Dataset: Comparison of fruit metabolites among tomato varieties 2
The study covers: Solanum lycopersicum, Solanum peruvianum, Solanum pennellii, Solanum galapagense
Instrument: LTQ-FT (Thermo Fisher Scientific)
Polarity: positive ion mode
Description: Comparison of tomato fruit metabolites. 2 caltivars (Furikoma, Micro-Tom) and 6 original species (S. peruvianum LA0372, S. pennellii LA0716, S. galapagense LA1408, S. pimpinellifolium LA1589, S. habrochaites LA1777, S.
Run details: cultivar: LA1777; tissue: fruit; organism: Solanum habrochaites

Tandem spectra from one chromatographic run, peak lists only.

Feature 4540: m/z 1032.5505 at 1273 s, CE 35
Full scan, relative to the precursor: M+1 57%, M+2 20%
386.3844; 343
396.4467; 4104
414.3422; 10000
435.2713; 546
576.4956; 4397
738.4836; 864
870.3228; 396
900.4923; 1107

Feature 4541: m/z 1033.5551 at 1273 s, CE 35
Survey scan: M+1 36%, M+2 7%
346.3015; 240
387.4240; 236
396.2971; 4014
397.4018; 2832
399.2521; 276
414.3701; 8804
415.4503; 10000
435.0445; 256
436.2241; 610
576.3534; 2264
577.4156; 3342
739.5510; 418
871.3135; 339
900.5748; 253
901.5461; 1533
1015.6663; 292

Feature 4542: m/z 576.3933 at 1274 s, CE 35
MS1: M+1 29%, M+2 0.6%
173.1554; 567
185.1914; 280
255.2499; 10000
273.1837; 1584
386.4033; 262
396.3715; 5625
414.4055; 7812
435.3295; 1332

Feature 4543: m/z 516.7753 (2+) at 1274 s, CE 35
145.1424; 1641
152.2070; 5020
261.0370; 2629
305.1982; 1936
327.9285; 1257
341.2244; 2257
342.2421; 2220
354.3679; 1675
355.2862; 4814
371.4882; 2534
378.2427; 1589
387.1260; 981
389.3851; 1300
419.3147; 1427
421.6387; 1479
435.1788; 3740
442.2979; 1366
455.0954; 1587
456.1158; 1247
456.9805; 736
459.3171; 3179
470.3073; 1863
473.9809; 2452
481.2014; 1569
488.5862; 3423
498.4219; 3354
499.2746; 10000
500.2085; 1813
708.0064; 2612
845.5877; 2394

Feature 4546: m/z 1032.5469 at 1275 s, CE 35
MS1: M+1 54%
396.3731; 2479
414.3576; 10000
435.2814; 336
548.5339; 216
558.5317; 446
576.4044; 3596
738.3014; 807
900.6106; 1448

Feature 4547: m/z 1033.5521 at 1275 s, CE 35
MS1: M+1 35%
368.4059; 418
378.3051; 212
386.4397; 281
396.4128; 3757
397.4681; 3848
414.4873; 8809
415.4191; 10000
435.1861; 2052
558.3036; 729
559.6489; 440
576.3407; 2534
577.3761; 4419
708.7339; 304
738.1658; 298
739.5240; 1061
870.2750; 261
900.4640; 255
901.4039; 1630

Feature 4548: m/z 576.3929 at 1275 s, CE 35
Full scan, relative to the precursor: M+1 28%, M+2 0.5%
255.2588; 10000
262.2312; 263
273.3110; 1236
290.1932; 222
379.1060; 241
386.4140; 358
396.3638; 6094
397.1003; 231
414.4214; 7944
435.2109; 1892

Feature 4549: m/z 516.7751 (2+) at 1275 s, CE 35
165.3337; 2864
252.9902; 5415
320.9957; 2134
337.0685; 10000
338.5825; 3486
355.2338; 2272
394.1565; 1396
414.8085; 2617
459.9548; 3403
489.3159; 2115
499.3347; 5908
692.9738; 8657

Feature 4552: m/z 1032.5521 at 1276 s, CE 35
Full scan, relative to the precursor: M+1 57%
386.3473; 231
396.4190; 3225
414.4169; 10000
435.2817; 784
576.5570; 3398
738.3206; 531
870.5569; 231
900.5128; 1142
1014.3356; 214

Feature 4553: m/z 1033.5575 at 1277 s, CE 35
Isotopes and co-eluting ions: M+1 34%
379.8311; 239
396.3498; 1946
397.4495; 2988
406.0009; 226
414.3674; 10000
415.3940; 8486
435.1942; 448
559.1207; 221
559.8337; 202
576.4135; 2144
577.4562; 5078
739.3110; 356
852.6041; 200
870.9934; 256
900.6005; 494
901.5186; 1422

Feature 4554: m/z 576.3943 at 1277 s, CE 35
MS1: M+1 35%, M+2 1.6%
173.1750; 518
255.2661; 10000
273.1898; 1150
386.3599; 326
396.4075; 6108
414.3613; 7930
435.2058; 1433

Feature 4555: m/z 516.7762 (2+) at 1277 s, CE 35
157.2479; 1074
189.0556; 5737
201.2615; 4080
213.1980; 1433
281.0698; 1257
299.0252; 2759
349.8894; 2065
355.1649; 2333
374.0554; 4138
393.1125; 1252
403.3223; 1077
407.2726; 10000
456.3029; 2336
457.8049; 4146
461.2523; 1888
471.4432; 7427
472.1844; 7383
489.2451; 6958
490.2056; 2305
498.2419; 829
499.1834; 9951
570.0713; 3809

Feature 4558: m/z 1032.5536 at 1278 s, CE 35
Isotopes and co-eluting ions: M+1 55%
396.3670; 2581
414.3294; 10000
435.2260; 398
558.5293; 325
576.3945; 2705
738.4066; 609
900.4557; 1062

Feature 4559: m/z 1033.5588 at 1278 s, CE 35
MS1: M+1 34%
369.3325; 479
370.3626; 615
381.4627; 273
386.3551; 595
396.4619; 3701
397.4129; 2551
414.3395; 8926
415.3921; 10000
435.1482; 345
436.3478; 594
558.7177; 481
559.5590; 638
561.3934; 244
576.3827; 1194
577.3525; 4636
738.8428; 1096
871.4911; 479
901.1742; 2157
901.8364; 1631

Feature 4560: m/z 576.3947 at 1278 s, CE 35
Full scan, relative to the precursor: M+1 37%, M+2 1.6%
173.0421; 381
227.2081; 205
255.2957; 10000
273.1903; 1571
276.2813; 226
396.3619; 4890
414.4604; 7197
435.3823; 1133
548.3597; 293

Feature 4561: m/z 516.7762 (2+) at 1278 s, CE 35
153.2859; 3835
162.9954; 6587
204.2422; 4192
210.1317; 2354
229.0821; 2754
233.1736; 3755
285.2001; 3843
308.1693; 2358
311.2122; 2074
320.2565; 6831
322.2897; 1761
330.3885; 7188
337.5117; 2637
342.8442; 10000
354.3605; 9756
377.7616; 3894
427.7384; 4526
456.9362; 4822
459.5430; 2440
470.1221; 2493
486.3118; 1755
499.0189; 9712
612.3366; 7998

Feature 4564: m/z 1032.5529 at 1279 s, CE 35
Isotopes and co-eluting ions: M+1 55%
396.3956; 3640
414.3289; 10000
435.2814; 460
576.3563; 5278
738.4900; 410
900.4264; 1074
1014.4802; 201

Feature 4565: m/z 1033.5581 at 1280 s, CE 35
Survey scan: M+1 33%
326.1324; 230
368.3659; 314
369.4395; 351
386.3228; 251
387.3340; 280
396.4026; 2668
397.3467; 3252
414.3357; 10000
415.3522; 8540
435.3489; 219
436.4216; 341
576.4849; 3484
577.3592; 3660
738.5640; 270
739.5579; 948
900.9113; 706
901.5372; 1969
1015.5326; 251

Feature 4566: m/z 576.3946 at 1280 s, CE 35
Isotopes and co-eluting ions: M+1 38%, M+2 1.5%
173.0877; 232
255.2520; 10000
273.2900; 1460
386.3020; 237
396.3611; 5674
414.3409; 6963
435.2382; 1140

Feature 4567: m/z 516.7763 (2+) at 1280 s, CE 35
177.2759; 921
215.3419; 1766
229.0260; 565
250.5692; 1930
267.1734; 1754
284.1744; 1438
292.0855; 566
323.2388; 1707
325.1407; 1479
326.2074; 2150
337.1715; 10000
344.3109; 1296
375.5404; 557
387.8650; 2247
429.0032; 2600
434.9774; 1700
454.5971; 928
455.3563; 2170
466.2248; 969
482.1839; 3835
489.2036; 1030
489.8515; 2590
493.1276; 3291
499.4962; 2671

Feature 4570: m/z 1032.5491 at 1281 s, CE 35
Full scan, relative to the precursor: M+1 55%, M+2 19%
396.3558; 4446
414.3359; 10000
417.0507; 209
558.2964; 222
576.3760; 4629
738.5282; 828
870.5243; 249
900.4939; 1042

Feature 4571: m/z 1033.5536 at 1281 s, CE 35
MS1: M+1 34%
351.4364; 308
368.2851; 352
378.3430; 252
387.4277; 359
396.4321; 2852
397.4339; 2351
414.4028; 10000
415.3625; 8696
418.4843; 241
435.4603; 423
436.2999; 421
576.4548; 1816
577.4722; 2849
739.4090; 517
871.4982; 264
901.3237; 1572
1015.4559; 306

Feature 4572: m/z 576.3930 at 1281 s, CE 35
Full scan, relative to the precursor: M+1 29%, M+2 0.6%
173.1458; 608
185.1219; 219
199.2160; 417
213.2353; 251
255.2341; 10000
273.2349; 1666
368.3894; 517
386.3909; 247
396.3643; 5908
414.3107; 7871
435.1672; 1324

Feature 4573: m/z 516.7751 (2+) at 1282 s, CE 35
159.1773; 2793
181.4121; 2583
262.2731; 2688
281.3044; 6992
283.2572; 10000
289.1511; 1854
289.9315; 1990
295.4800; 2700
302.2158; 2617
307.3195; 2510
322.0844; 2260
323.2726; 5586
324.1987; 3171
335.9792; 3567
346.7374; 1995
354.1725; 5161
354.9121; 4402
359.1016; 2039
362.2155; 1831
373.3210; 8232
397.1638; 4695
420.1707; 2196
423.1954; 2019
426.2338; 2360
435.2430; 5728
435.8462; 2362
438.3560; 2810
470.4465; 2102
484.1144; 4751
484.9269; 4641
485.9726; 2278
498.2550; 4500
499.0383; 5483
507.1962; 2206
611.8318; 4241
660.1725; 3010

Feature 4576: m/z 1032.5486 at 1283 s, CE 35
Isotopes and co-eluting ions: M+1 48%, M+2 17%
368.3685; 564
396.4371; 3672
414.3246; 10000
435.2427; 222
576.4709; 3325
738.7023; 316
900.5118; 1037
1014.5156; 210

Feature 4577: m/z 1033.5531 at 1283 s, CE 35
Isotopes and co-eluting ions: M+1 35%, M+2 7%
369.3737; 278
396.4240; 2856
397.4125; 3381
414.3603; 7212
415.3864; 10000
435.3175; 327
436.2293; 384
559.5002; 568
576.4093; 2064
577.4634; 4983
739.4751; 829
871.6200; 225
900.3740; 334
901.4912; 1375

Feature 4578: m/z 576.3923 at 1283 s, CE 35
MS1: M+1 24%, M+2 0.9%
173.2225; 334
199.2534; 300
255.2380; 10000
273.2224; 1296
368.4318; 466
386.3714; 288
396.4245; 4639
414.4149; 7036
435.2034; 1288

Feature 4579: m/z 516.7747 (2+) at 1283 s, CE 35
188.4286; 1171
195.1565; 1098
202.0927; 943
250.9772; 2355
254.2042; 1030
274.1620; 1613
284.8738; 2688
295.4389; 1030
307.0688; 1143
324.1074; 1005
335.8008; 1429
337.2997; 1461
342.3777; 1720
346.0116; 1093
354.0856; 4404
355.1608; 3613
364.9018; 1680
373.4818; 10000
379.4647; 1261
384.2832; 1307
412.0463; 1542
418.1673; 2054
424.3759; 1300
435.3007; 4739
444.2935; 3403
445.2198; 1136
459.9460; 980
472.3701; 1600
478.3382; 1562
491.4855; 1655
498.2069; 5996
499.2342; 5566
499.9064; 4163
502.2783; 4468
507.4376; 3289
592.1791; 2192

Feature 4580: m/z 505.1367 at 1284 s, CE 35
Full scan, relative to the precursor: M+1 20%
163.1541; 9658
203.1742; 2125
222.1026; 1271
223.1481; 781
232.9594; 574
266.2692; 1113
299.2480; 1615
313.2569; 1262
318.1721; 830
323.1529; 1692
325.0451; 10000
329.2065; 1066
343.0223; 1978
346.1614; 1432
351.9532; 1809
361.0164; 1709
371.3707; 1125
372.6657; 1429
374.3978; 1054
401.1070; 1298
406.2553; 630
418.7638; 2939
423.9037; 5332
442.1163; 889
448.8648; 1881
455.1924; 1138
459.1090; 5200
463.0515; 582
467.7798; 1694
469.0434; 821
473.3145; 5879
474.4460; 1058
477.2845; 962
487.1692; 8306
488.3821; 1038
496.2136; 1317

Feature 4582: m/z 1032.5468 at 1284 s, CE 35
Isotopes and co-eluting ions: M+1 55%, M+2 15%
396.4232; 3599
414.4456; 10000
435.2725; 523
558.5037; 262
576.4188; 3882
738.3546; 580
900.3474; 1537

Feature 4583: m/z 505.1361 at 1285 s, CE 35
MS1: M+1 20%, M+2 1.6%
163.1610; 10000
181.1230; 2148
200.9261; 346
251.8943; 653
253.2905; 419
256.2159; 959
266.7909; 445
271.9790; 536
282.0501; 1047
299.0018; 659
312.1519; 1603
313.0162; 908
314.3728; 446
323.1148; 475
325.0417; 6616
343.1888; 3186
354.2493; 346
358.1077; 465
365.2356; 770
370.3972; 858
385.3065; 1127
401.1921; 1963
424.8484; 1375
434.7729; 715
450.3685; 389
456.4575; 432
459.2868; 1992
461.3351; 1232
462.5553; 1320
467.3475; 399
470.5401; 839
479.5062; 781
481.3567; 687
486.4492; 1891
487.1159; 8535
496.1661; 4556

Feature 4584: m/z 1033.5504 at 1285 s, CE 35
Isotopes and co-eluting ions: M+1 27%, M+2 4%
368.4214; 517
369.4525; 281
387.4028; 222
396.2902; 3904
397.4019; 3435
414.3276; 10000
415.3664; 9707
435.0976; 341
436.2407; 272
558.4114; 331
576.4130; 2379
577.4662; 3416
738.8879; 447
739.5582; 822
871.4689; 218
900.5067; 544
901.5128; 2484

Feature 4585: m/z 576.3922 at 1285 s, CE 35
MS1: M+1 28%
173.1766; 360
185.1709; 219
227.2790; 207
255.3038; 10000
273.2059; 1499
368.4114; 420
386.3951; 438
396.3146; 5498
414.3276; 6855
435.1945; 1243

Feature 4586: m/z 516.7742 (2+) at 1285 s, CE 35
182.0376; 649
231.3355; 678
278.1351; 775
284.0790; 569
307.2385; 714
319.1550; 657
321.9734; 1561
322.9844; 1151
324.2455; 1860
337.1140; 582
353.5726; 1099
354.2839; 10000
355.1848; 4727
366.8403; 565
371.9017; 569
373.3943; 914
378.5839; 712
388.4611; 1046
390.0917; 744
403.6270; 698
417.8209; 634
426.1633; 789
431.1245; 1193
435.5849; 3359
457.3507; 620
469.9981; 2629
473.0295; 830
478.7845; 966
484.1905; 1324
488.0561; 850
495.0329; 1605
498.0453; 3970
499.1288; 2927
576.7195; 758
607.5570; 620
854.9360; 594

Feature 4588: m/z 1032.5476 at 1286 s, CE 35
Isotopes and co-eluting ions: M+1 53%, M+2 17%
378.2938; 212
396.3792; 4229
413.6752; 1006
414.3214; 10000
435.1627; 720
558.4340; 298
576.5322; 4814
738.3565; 807
870.5718; 210
900.3926; 1683

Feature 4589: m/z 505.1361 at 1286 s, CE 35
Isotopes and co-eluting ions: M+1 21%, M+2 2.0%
163.1091; 6099
177.2268; 966
183.0694; 679
257.0982; 616
285.2548; 598
306.7556; 1019
312.0346; 743
313.2370; 3191
325.2203; 2329
327.3315; 784
343.0203; 3159
352.3966; 851
353.1814; 1099
365.7643; 721
380.1255; 655
381.4327; 655
384.3051; 1357
384.9779; 754
406.0944; 733
413.3325; 565
417.3525; 572
421.0862; 885
423.4071; 1835
425.4594; 712
443.0853; 583
444.2372; 1372
445.4353; 980
451.1801; 906
459.2715; 4810
469.2778; 1569
472.4413; 2576
482.9646; 880
487.1181; 10000
488.0618; 3696
490.3841; 641
495.8354; 584

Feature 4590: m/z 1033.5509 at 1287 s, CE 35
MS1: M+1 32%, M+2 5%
369.1553; 336
386.2927; 270
387.1953; 285
396.3754; 3674
397.4684; 2200
412.4421; 230
414.3582; 9072
415.4697; 10000
418.3107; 241
435.1224; 295
436.1008; 491
559.5634; 202
576.4034; 2485
577.3368; 4778
598.2048; 225
739.4917; 1094
871.3820; 238
901.3541; 1716
1015.4875; 391

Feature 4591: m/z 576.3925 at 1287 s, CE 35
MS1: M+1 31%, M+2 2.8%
173.1389; 299
185.1775; 202
187.2400; 214
255.2618; 10000
273.2585; 1597
396.3704; 5635
414.3912; 7500
435.3255; 1146
558.5101; 249

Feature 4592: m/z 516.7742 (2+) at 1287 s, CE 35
171.3255; 299
177.1575; 362
192.8944; 239
245.4225; 336
274.1128; 656
275.1765; 273
335.4594; 406
336.3022; 472
337.3376; 298
353.4776; 753
354.2106; 10000
355.2286; 727
357.4547; 220
422.8901; 265
425.4667; 234
428.2137; 315
435.1323; 591
445.4277; 299
447.8212; 354
458.8665; 337
463.6462; 616
468.9841; 318
471.2578; 387
472.3217; 434
480.1660; 481
481.2728; 289
498.1891; 1703
499.2825; 516
502.3691; 224
505.9654; 250
507.5037; 259
716.4944; 250

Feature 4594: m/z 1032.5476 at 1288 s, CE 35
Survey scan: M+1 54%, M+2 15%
386.3004; 352
396.4069; 4050
399.3328; 278
414.3212; 10000
435.3138; 630
576.4130; 4019
738.5144; 731
870.2618; 463
900.4891; 1942
